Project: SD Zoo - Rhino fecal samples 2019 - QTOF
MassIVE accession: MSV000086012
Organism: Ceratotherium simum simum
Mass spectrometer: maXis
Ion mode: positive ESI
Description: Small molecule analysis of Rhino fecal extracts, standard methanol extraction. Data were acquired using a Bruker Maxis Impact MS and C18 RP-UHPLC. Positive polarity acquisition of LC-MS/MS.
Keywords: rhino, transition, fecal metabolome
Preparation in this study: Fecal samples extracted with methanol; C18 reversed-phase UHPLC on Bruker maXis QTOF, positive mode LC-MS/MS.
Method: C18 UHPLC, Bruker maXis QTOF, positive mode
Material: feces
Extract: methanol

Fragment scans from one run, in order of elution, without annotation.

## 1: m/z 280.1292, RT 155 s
strong (>30%): 149.0700 165.0641 119.0594
medium (5-30%): 280.1301 150.0556 154.0882 152.0684 148.0630 122.0565 82.0672 107.0503 167.0804 236.1461 147.0527 201.1058 177.0636 120.0641 134.0985 237.1066 137.0637 151.0577 176.1360

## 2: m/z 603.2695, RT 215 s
strong (>30%): 415.1638 263.0804 245.0703
medium (5-30%): 227.0592 416.1667 264.0826 433.1739
weak (<5%): 281.0899 417.1696 246.0728 228.0633

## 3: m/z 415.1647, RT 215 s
strong (>30%): 245.0691 263.0798 227.0590
medium (5-30%): 209.0483 264.0851 246.0725 415.1653
weak (<5%): 281.0933 265.0837 228.0631 153.0222 171.0316 207.0522 210.0538 413.2455 191.0420 229.0529 189.0456

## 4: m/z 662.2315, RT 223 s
strong (>30%): 295.0966
medium (5-30%): 267.1019 296.0999 313.1070
weak (<5%): 268.1048 249.0910 297.1030 285.1122 253.0854 277.0862

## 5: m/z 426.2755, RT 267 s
strong (>30%): 301.1909 426.2758
medium (5-30%): 302.1932 300.1829 122.0965 126.0924 144.1007 118.0842 272.1453 180.1022
weak (<5%): 228.1634 227.1540 424.2859 356.2401 166.0869 152.0705 133.1016 83.0872 209.0820 237.1048 337.1660 130.0659 295.1465 290.2173 123.1039 271.1473 258.1613 304.1724 95.0851 173.1279 312.2145 139.1133 257.1214 79.0584 134.0962 97.1018

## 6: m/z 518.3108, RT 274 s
strong (>30%): 518.3143
medium (5-30%): 400.2444 382.2394 515.2885 133.1053 418.2506 180.0780 202.1206 309.1733 246.1129 235.1365 499.3026 249.1865 516.3428
weak (<5%): 180.1055 209.1356 333.1842 480.2274 159.0816 485.2126 285.1222

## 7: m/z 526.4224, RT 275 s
strong (>30%): 526.4216
medium (5-30%): 331.0822 199.1793 467.3845 114.0905 524.4072
weak (<5%): 86.0968 332.0881 216.2040 315.0547 480.3266 200.1817 523.3331 209.0783 281.1396 367.2012 137.0594 140.1463 115.0938 293.2193 495.3365 296.1759 295.1519 468.3976 368.1882 524.3121 166.0826 523.2784 157.0179 131.1203 379.3087 217.2136 316.0507 428.2685 239.1089 111.0420

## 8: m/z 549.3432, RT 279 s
strong (>30%): 300.1821 299.1755 549.3408
medium (5-30%): 425.2667 301.1877 424.2625 426.2683 547.3618
weak (<5%): 227.1546 302.1687 225.0886 195.1036

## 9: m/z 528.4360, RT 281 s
strong (>30%): 331.0822 526.4210 528.4344
medium (5-30%): 114.0928 510.4251 332.0821 511.4268 199.1802 315.0502 216.2085 297.1668 270.0496 317.0650
weak (<5%): 526.2896 297.1095 195.0972 526.3638 163.1074 467.3888 287.1183 253.1119 140.1427 181.0822 253.1443 139.1120 333.0805 126.0898 316.0539 233.1471 451.3850 469.3831 331.0408 171.1137 86.0975 293.1353 107.0854

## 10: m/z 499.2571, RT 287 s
strong (>30%): 305.1270 287.1171 269.1059
medium (5-30%): 306.1309 499.2574 323.1381 251.0957 288.1202 270.1082
weak (<5%): 231.0913 267.1183 257.1076 239.0981

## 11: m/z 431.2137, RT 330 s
strong (>30%): 133.0648
medium (5-30%): 120.0808 152.1084 134.0684 429.2841
weak (<5%): 136.0628 105.0689 151.0762 117.0679 103.0551 107.0854 111.0451 297.1338 91.0543 99.0437

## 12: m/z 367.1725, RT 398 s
strong (>30%): 365.2690
medium (5-30%): 347.2583 237.1071 337.0672 211.1488 109.1023 152.0837 309.1664 348.2605 151.0739
weak (<5%): 164.0793 307.1487 289.1429 123.0800 365.1889 95.0842 194.1344 137.0583 352.0904

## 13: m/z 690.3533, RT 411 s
strong (>30%): 690.3542 639.3784
medium (5-30%): 639.8927 687.3486 688.3694 640.3824 311.1401 688.6932 321.1380 647.3710 144.0772 247.2019
weak (<5%): 147.1164 393.2231 277.2218

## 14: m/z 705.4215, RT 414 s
strong (>30%): 705.4212
weak (<5%): 247.2049 133.0869 702.4111 121.0653 661.3948 291.2278 661.9109 166.0904 703.3723 177.1123 703.4438 122.0717 271.1400 363.2539 407.2070 89.0609 123.0436

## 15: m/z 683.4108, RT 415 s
strong (>30%): 683.4097
weak (<5%): 133.0867 121.0624 137.0565 681.3985 681.4673 457.3369 166.0876 507.2770 639.3920 681.3556 291.2323 331.1876 680.4450 253.1075 640.8724 680.3878

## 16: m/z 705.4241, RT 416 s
strong (>30%): 705.4190
weak (<5%): 661.8978 166.0894 133.0857 702.9109 407.2059 291.2323 661.4075 137.0571 319.2298 703.4179 123.0439 135.0824 381.1876 89.0599 309.1248 341.2072

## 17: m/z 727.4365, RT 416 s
strong (>30%): 727.4354
medium (5-30%): 367.1809 683.4019 279.2312 411.2091 399.3301 223.0927 724.4080 291.2314 725.5287
weak (<5%): 725.4949 123.0401 725.1013 683.9109 253.1063 164.0838 309.1709 177.1023 347.1741 457.3325 311.1430

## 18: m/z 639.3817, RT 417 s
strong (>30%): 639.3829
medium (5-30%): 341.2034 357.2322 339.2264 354.1971 637.4381 291.1570
weak (<5%): 235.1271 291.2381 375.2419 137.0592 133.0849 309.1653 337.1641 353.1979 195.0959 311.1508 595.3680 636.3417 121.0645 341.1625 367.2149

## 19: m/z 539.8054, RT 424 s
strong (>30%): 539.8015
medium (5-30%): 525.8056 345.2361 412.7202 237.1098 537.3643 177.0891 469.2705 526.3012 469.7597 267.1262 476.2736 356.1862 418.2367 251.1326 452.2615
weak (<5%): 452.7658 137.0553 181.0818 151.0772 205.0812 265.1220 423.2361 527.3174 289.1281 376.3032 476.7607

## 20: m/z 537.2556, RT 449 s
strong (>30%): 537.2482
medium (5-30%): 340.3207 464.2155 295.1510 283.2625 123.0404 237.1087 535.3683 125.0188 534.7874 309.1328 509.2560 465.2275 95.0866 249.1151 333.1735 179.1074 365.1788

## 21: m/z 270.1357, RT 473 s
strong (>30%): 240.1257 196.1003
medium (5-30%): 203.1075 230.0942 195.0947 218.1311 218.0956 231.1189 210.1165 202.0986 233.1171 190.1017 217.1223 189.0948 211.1228 209.0886 217.1036 204.1178 216.0999 238.1301 194.0791 261.1280 226.1096 225.1031 188.0849 252.1228 197.0987 167.0739 241.1212 208.0801

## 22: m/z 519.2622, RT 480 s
strong (>30%): 519.2636
medium (5-30%): 363.1756 251.0432
weak (<5%): 307.1062 364.1762 493.2589 123.0412 517.3459 177.0902 517.3872 137.0579 462.2384 295.1493 179.0714 82.9455

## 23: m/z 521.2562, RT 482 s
strong (>30%): 521.2556
medium (5-30%): 519.2627 462.2440
weak (<5%): 493.2549 449.2696 463.2476 450.2733 494.2671 492.2177 448.2343 433.2336 277.1455 461.2341 506.2334 123.0429 181.0857 519.3999 434.2094 519.1887 519.3608 333.2079 391.2089 179.0695 209.0760 506.2076 121.0963 447.2138

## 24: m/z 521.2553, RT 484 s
strong (>30%): 521.2549
medium (5-30%): 519.2628
weak (<5%): 462.2384 449.2724 493.2650 450.2728 293.1355 478.2380 181.0824 197.0829 492.2208 123.0413 494.2615 209.0773 463.2431 351.1453 507.2261 195.0989 256.1224 447.2315 307.1166 506.2294 433.2412 335.1967 434.1972

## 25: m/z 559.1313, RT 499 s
strong (>30%): 559.1304
medium (5-30%): 123.0416 195.0986 301.2072 237.1068 197.0800 557.2924 209.0802 301.0571
weak (<5%): 357.0656 124.0458 281.1375 179.0651 311.1461 169.0866 323.1481 175.0365 193.0876 267.1155 121.0612 181.0808 557.3505 513.3576 219.1393 337.1629 137.0564

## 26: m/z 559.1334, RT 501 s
strong (>30%): 559.1281
medium (5-30%): 181.0849 197.0782 223.0938 209.0784 301.2076 123.0418 281.1350 269.1378 235.1301 183.0596 557.2502 95.0849 293.1346 222.1393 253.1342 137.0573 253.1062 295.1577

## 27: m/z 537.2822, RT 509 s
strong (>30%): 537.2837 535.2719
medium (5-30%): 509.2994 123.0411 282.2806 508.2593 437.2666 197.0820 510.2922 181.0845 535.3866 124.0497 283.2849 355.0630 293.1382 193.0824 237.1097
weak (<5%): 433.2382 353.1706 177.0877 479.2320 517.2641

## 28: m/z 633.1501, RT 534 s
strong (>30%): 633.1478
medium (5-30%): 197.0781 631.3350
weak (<5%): 327.1407 255.1169 357.0686 211.0957 223.0644 123.0415 356.0648 329.2406 195.0961 299.0605 237.1105 253.1412 323.1536 329.1578 209.0796 137.0574 349.2038 631.3948 181.0824 358.0690 311.1484 179.0673 225.0425 285.1286 385.1812 631.4818 271.1140 302.0695 221.1149 372.1054 355.0690 295.1649 235.1235

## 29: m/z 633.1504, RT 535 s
strong (>30%): 633.1493
medium (5-30%): 295.1516 325.1600 195.0979 631.3312 357.0696 137.0570 177.0921 631.4671 441.2493 237.1054
weak (<5%): 123.0437 223.0955 183.0599 238.1161 385.1852 193.0799 263.2016 311.1450 196.0700 383.1927 253.0979 353.1289

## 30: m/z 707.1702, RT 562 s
strong (>30%): 707.1677
weak (<5%): 357.0671 237.1116 211.0937 705.3757 123.0394 356.0693 271.1151 705.4495 197.0791 311.1490 209.0799 195.0949 179.1071 181.0822 137.0562 193.0828 223.0858 367.1731 299.0649 295.1528 385.1768 329.1572 704.5438 358.0771 355.0703 255.1160 351.1255 329.1023 184.8874 321.1717 113.0591 479.2454 123.0828 359.0301

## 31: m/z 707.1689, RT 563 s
strong (>30%): 707.1682
weak (<5%): 295.1574 357.0701 355.0694 341.1572 705.3815 359.0274 356.0725 267.1201 193.0862 360.0325 359.0677 225.0404 237.1107 123.0399 358.0675 181.0822 223.0946 225.0711 237.1458 195.0992 431.0909 150.0458 329.1519 269.1365 311.1523 367.1719 299.0624 223.0655 343.0167 255.1203 421.2309 349.1706 483.2494 285.0135 139.0734

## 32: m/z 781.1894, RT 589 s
strong (>30%): 781.1873
weak (<5%): 181.0825 137.0562 237.1093 311.1514 295.1495 207.1024 267.1266 299.0621 123.0406 251.1216 355.0767 255.1168 356.0674 381.1883 283.1212 301.0562 353.1903 225.0735 223.0609 397.1870 193.0829 301.1167 211.0960 373.1008 359.0370 379.1844 253.1059 393.1880 361.0264 371.1649 357.0668 195.1010 300.0657 329.1503 357.1341

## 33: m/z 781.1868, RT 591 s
strong (>30%): 781.1887
medium (5-30%): 123.0415 255.1192 237.1126 197.0790 195.0984
weak (<5%): 137.0562 251.1284 427.1921 356.0701 373.1051 385.1895 337.1660 351.1769 381.1904 181.0856 209.0789 295.1196 267.1226 369.1803 779.4291 307.1506 311.1467 437.2218 321.1728 365.1954 293.1736 235.1364 342.7687 443.2239 295.1547 481.2453 281.0538 425.2077 249.1054 271.1178

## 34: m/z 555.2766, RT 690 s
strong (>30%): 237.1112 123.0411 181.0832 295.1526 311.1445 195.0990 209.0772 552.6348
medium (5-30%): 197.0776 235.1317 193.0821 211.0941 293.1351 179.0672 253.1005 553.2829 223.0932 137.0584 90.9770 267.1200 226.9524 279.1183 158.9650 251.1255 555.2801 277.1418 269.1345 551.6327 179.1052 295.1167 221.1148 121.0619 309.1617 351.1781 367.2080 381.1821

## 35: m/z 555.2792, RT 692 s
strong (>30%): 123.0411 237.1108 181.0832 209.0775 195.0980 137.0565 223.0941 193.0835 197.0775 553.2966 235.1297 552.6340 295.1520 555.2864 158.9637 367.1729 177.0902 265.1035
medium (5-30%): 251.1288 253.1376 179.0698 293.1700 211.0974 253.1038 351.1758 307.1485 163.0729 269.1363 311.1462 277.1398 221.1153 216.9235 249.1063 293.1416 183.0591 226.9505

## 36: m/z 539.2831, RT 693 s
strong (>30%): 282.2794 237.1091 123.0416 179.0690
medium (5-30%): 181.0823 295.1528 209.0787 195.0977 251.1252 223.0923 193.0823 537.2934 283.2839 293.1367 281.2957 137.0566 197.0801 299.3063 349.1976 353.1925 539.2898 253.1428 293.1708 267.1194 249.1112 295.1142 163.0732 235.1311 235.0944 90.9759 307.1563 177.0895 211.0922 311.1452 191.0667 263.1252

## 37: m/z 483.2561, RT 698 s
strong (>30%): 237.1075 295.1524 123.0418 481.2733 181.0830 193.0816 197.0767 179.0680 351.1788
medium (5-30%): 195.1009 177.0908 211.0965 483.2577 223.0952 251.1255 235.1289 238.1129 293.1336 353.1913 309.1316 307.1460 279.1202 265.1035 221.1140 137.0570 209.0780 309.1680 239.0890 249.1062 253.1420 165.0538 183.0620 311.1501 291.1577 209.1150 277.1378

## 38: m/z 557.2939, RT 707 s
strong (>30%): 123.0424 181.0838 237.1089 197.0762 195.1011 251.1257 179.0687 555.3109 555.2724 295.1540 557.2883
medium (5-30%): 309.1675 209.0813 311.1468 158.9640 226.9510 283.1205 191.0681 221.1133 193.0823 255.1215 163.0742 235.1279 253.1016 223.0984 293.1325 279.1547 165.0539 351.1828 238.1121 239.0911 423.2015 194.0901 367.2104 353.1955 313.1580

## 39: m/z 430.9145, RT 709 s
strong (>30%): 158.9639 90.9762
medium (5-30%): 209.0795 226.9505 123.0412 295.1147 181.0835 132.9874 373.2019 156.9858 173.0200 137.0573 429.3142 211.0949 237.1101 197.0771 193.0834 295.1531 223.0980 255.1238 265.1073 365.1598 429.2704 375.2003 375.2513 165.0861 195.0995 429.2285 303.1197 253.1130 259.1311 297.1291
weak (<5%): 263.1677 227.0273 179.0666 221.1170

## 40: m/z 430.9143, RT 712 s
strong (>30%): 158.9632 90.9765
medium (5-30%): 226.9512 156.9873 429.2828 375.2090 295.1140 123.0436 195.0985 209.0778 223.0952 255.1216 365.1508 165.0512 239.0885 211.0927 193.0810 123.0797 261.1447 429.3267 149.0970 197.0844 297.1252 237.1098 233.1121 305.1334 181.0847 295.1512 207.0968 229.1091 429.2233 137.0595 231.0926 243.0587
